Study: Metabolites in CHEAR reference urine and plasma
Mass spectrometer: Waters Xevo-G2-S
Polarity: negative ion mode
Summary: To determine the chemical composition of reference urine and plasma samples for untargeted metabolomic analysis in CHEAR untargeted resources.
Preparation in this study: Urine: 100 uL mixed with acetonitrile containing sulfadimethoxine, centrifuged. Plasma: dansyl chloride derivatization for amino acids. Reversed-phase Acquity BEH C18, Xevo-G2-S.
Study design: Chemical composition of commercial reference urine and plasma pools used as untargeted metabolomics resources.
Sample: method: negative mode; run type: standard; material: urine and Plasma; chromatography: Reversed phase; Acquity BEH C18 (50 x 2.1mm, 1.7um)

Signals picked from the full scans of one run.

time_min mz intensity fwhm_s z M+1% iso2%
4.02 465.005 1.6e3 11 - - -
4.02 552.982 1.5e3 8 - - -
4.02 625.020 1.5e3 8 - - -
4.02 317.012 1.5e3 8 - - -
4.02 326.981 1.5e3 11 - - -
4.02 631.025 1.4e3 18 - - -
4.02 647.028 1.4e3 9 - - -
4.02 799.021 1.4e3 10 - - -
4.04 218.988 3.0e3 6 - - -
4.04 344.988 2.9e3 9 - - -
4.04 230.987 2.1e3 10 - - -
4.04 439.000 2.1e3 8 - - -
4.04 278.997 2.0e3 8 - - -
4.04 416.997 2.0e3 7 - - -
4.04 387.009 1.7e3 4 - - -
4.04 729.009 1.6e3 5 - - -
4.04 530.997 1.4e3 7 - - -
4.04 635.030 1.4e3 12 - - -
4.04 496.991 1.4e3 7 - - -
4.04 289.014 1.4e3 8 - - -
4.06 322.994 3.2e3 14 - - -
4.06 619.013 2.6e3 11 - - -
4.06 259.000 2.6e3 11 - - -
4.06 448.993 2.4e3 22 - - -
4.06 314.988 2.3e3 8 - - -
4.06 551.018 2.2e3 10 - - -
4.06 434.990 1.9e3 11 - - -
4.06 589.025 1.8e3 12 - - -
4.06 741.020 1.6e3 11 - - -
4.06 563.012 1.5e3 7 - - -
4.06 777.012 1.4e3 10 - - -
4.06 206.993 1.4e3 7 - - -
4.08 338.990 3.5e3 22 - - -
4.08 355.021 2.3e3 24 - - -
4.08 266.990 2.3e3 12 - - -
4.08 377.001 2.3e3 20 - - -
4.08 408.989 2.0e3 8 - - -
4.08 437.019 1.9e3 42 - - -
4.08 513.005 1.9e3 8 - - -
4.08 296.986 1.8e3 18 - - -
4.08 495.019 1.6e3 7 - - -
4.08 645.033 1.5e3 12 - - -
4.08 391.016 1.5e3 12 - - -
4.09 318.983 2.9e3 14 - - -
4.09 432.994 2.2e3 12 - - -
4.09 659.010 2.1e3 8 - - -
4.09 394.992 2.0e3 8 - - -
4.09 254.922 1.9e3 5 - - -
4.09 478.986 1.9e3 11 - - -
4.09 298.987 1.8e3 11 - - -
4.09 411.011 1.7e3 7 - - -
4.09 489.015 1.6e3 9 - - -
4.09 575.007 1.6e3 9 - - -
4.09 611.016 1.4e3 13 - - -
4.09 491.028 1.4e3 7 - - -
4.09 417.018 1.4e3 11 - - -
4.11 276.990 3.4e3 21 - - -
4.11 487.003 2.8e3 23 - - -
4.11 280.991 2.8e3 10 - - -
4.11 318.999 2.7e3 14 - - -
4.11 535.005 2.6e3 18 - - -
4.11 348.988 2.4e3 16 - - -
4.11 490.998 2.3e3 5 - - -
4.11 256.982 2.3e3 19 - - -
4.11 422.993 2.2e3 14 - - -
4.11 447.014 2.1e3 12 - - -
4.11 414.988 2.0e3 12 - - -
4.11 180.995 1.9e3 6 - - -
4.11 301.012 1.7e3 12 - - -
4.11 531.010 1.7e3 8 - - -
4.11 399.005 1.7e3 11 - - -
4.11 719.009 1.6e3 11 - - -
4.11 208.986 1.4e3 14 - - -
4.13 314.996 2.9e3 7 - - -
4.13 101.941 2.8e3 92 - - -
4.13 324.992 2.6e3 17 - - -
4.13 302.995 2.5e3 11 - - -
4.13 283.005 2.3e3 13 - - -
4.13 436.995 2.2e3 14 - - -
4.13 341.013 2.1e3 10 - - -
4.13 363.011 2.1e3 5 - - -
4.13 355.014 1.9e3 7 - - -
4.13 336.986 1.8e3 7 - - -
4.13 246.987 1.8e3 10 - - -
4.13 230.996 1.7e3 13 - - -
4.13 471.023 1.6e3 7 - - -
4.13 594.995 1.6e3 8 - - -
4.13 222.995 1.5e3 6 - - -
4.13 458.984 1.5e3 9 - - -
4.13 500.991 1.5e3 19 - - -
4.13 741.034 1.5e3 7 - - -
4.13 809.029 1.4e3 9 - - -
4.13 665.009 1.4e3 25 - - -
4.13 342.977 1.4e3 20 - - -
4.14 460.997 2.7e3 13 - - -
4.14 240.992 2.7e3 11 - - -
4.14 519.021 2.2e3 9 - - -
4.14 289.008 1.9e3 6 - - -
4.14 458.996 1.9e3 11 - - -
4.14 406.986 1.8e3 10 - - -
